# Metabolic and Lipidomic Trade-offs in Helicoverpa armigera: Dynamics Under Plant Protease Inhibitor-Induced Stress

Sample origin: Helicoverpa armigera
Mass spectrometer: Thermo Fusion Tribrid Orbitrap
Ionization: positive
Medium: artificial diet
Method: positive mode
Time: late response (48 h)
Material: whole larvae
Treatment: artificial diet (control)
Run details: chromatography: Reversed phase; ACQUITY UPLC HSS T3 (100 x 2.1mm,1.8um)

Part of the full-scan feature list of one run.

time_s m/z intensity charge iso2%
789 783.636 4.6e5 1 -
789 624.596 4.1e5 - -
789 897.716 4.0e5 1 -
789 923.732 2.3e5 1 -
789 871.700 2.1e5 1 -
789 601.517 1.7e5 - -
789 826.649 1.4e5 - -
789 604.603 1.4e5 - -
789 712.645 1.1e5 - -
790 725.607 3.7e5 1 -
790 644.596 1.6e5 - -
790 589.556 9.5e4 - -
792 910.750 9.3e5 - -
792 654.603 5.3e5 1 -
792 628.374 4.4e5 1 -
792 858.719 3.1e5 1 -
792 915.706 3.0e5 - -
792 916.709 2.9e5 - -
792 815.662 2.5e5 - -
792 863.674 1.1e5 - -
794 672.593 8.3e5 1 -
794 786.637 6.5e5 1 -
794 828.648 6.4e5 1 -
794 744.592 5.3e5 1 -
794 825.645 4.3e5 - -
794 824.614 3.9e5 1 -
794 659.558 3.4e5 - -
794 650.644 2.6e5 - -
794 406.329 1.9e5 - -
794 467.301 1.6e5 - -
794 687.553 1.6e5 - -
794 707.491 1.6e5 - -
794 889.690 1.6e5 1 -
794 766.605 1.5e5 - -
794 957.788 1.5e5 - -
794 765.601 1.4e5 - -
794 794.687 1.3e5 - -
794 795.635 1.2e5 - -
794 664.624 1.2e5 - -
794 696.649 9.1e4 - -
794 429.088 8.7e4 - -
794 768.672 8.7e4 - -
794 685.436 7.7e4 - -
794 496.420 7.1e4 - -
796 682.598 9.8e5 1 -
796 884.734 5.2e5 1 -
796 648.494 5.1e5 - -
796 776.617 4.4e5 1 -
796 703.563 4.1e5 1 -
796 680.618 2.6e5 - -
796 738.660 2.1e5 1 -
796 900.732 1.8e5 - -
796 646.613 1.7e5 - -
796 365.105 1.4e5 - -
796 445.288 1.4e5 - -
796 295.226 1.2e5 - -
796 654.639 1.2e5 - -
796 955.735 1.2e5 - -
796 779.796 1.2e5 - -
798 927.705 6.0e5 1 -
798 959.802 4.8e5 1 -
798 807.636 2.7e5 - -
798 961.821 2.6e5 1 -
798 676.659 1.4e5 - -
798 732.554 1.2e5 - -
798 362.926 1.1e5 - -
798 874.787 8.0e4 - -
798 804.552 6.2e4 - -
800 853.728 2.6e5 1 -
800 668.654 2.0e5 - -
800 666.639 1.9e5 - -
800 391.284 1.5e5 - -
800 667.642 1.4e5 - -
800 899.753 1.1e5 - -
800 698.666 9.4e4 - -
802 872.734 6.4e5 1 -
802 808.703 6.3e5 1 -
802 953.721 2.3e5 1 -
802 846.719 2.1e5 1 -
802 724.624 1.7e5 - -
802 820.702 1.1e5 - -
802 1006.656 1.0e5 - -
802 958.808 9.3e4 - -
802 494.529 8.1e4 - -
804 715.546 8.5e5 1 -
804 708.614 3.5e5 1 -
804 341.305 3.4e5 - -
804 783.534 2.9e5 1 -
804 625.577 2.9e5 1 -
804 1032.672 2.4e5 1 -
804 663.532 2.3e5 1 -
804 772.274 2.1e5 1 46
804 819.626 1.8e5 - -
804 827.662 1.7e5 1 -
804 877.690 1.6e5 1 -
804 705.517 1.4e5 - -
804 1037.628 1.3e5 - -
804 633.582 8.3e4 - -
804 316.211 7.5e4 - -
806 728.655 7.6e5 1 -
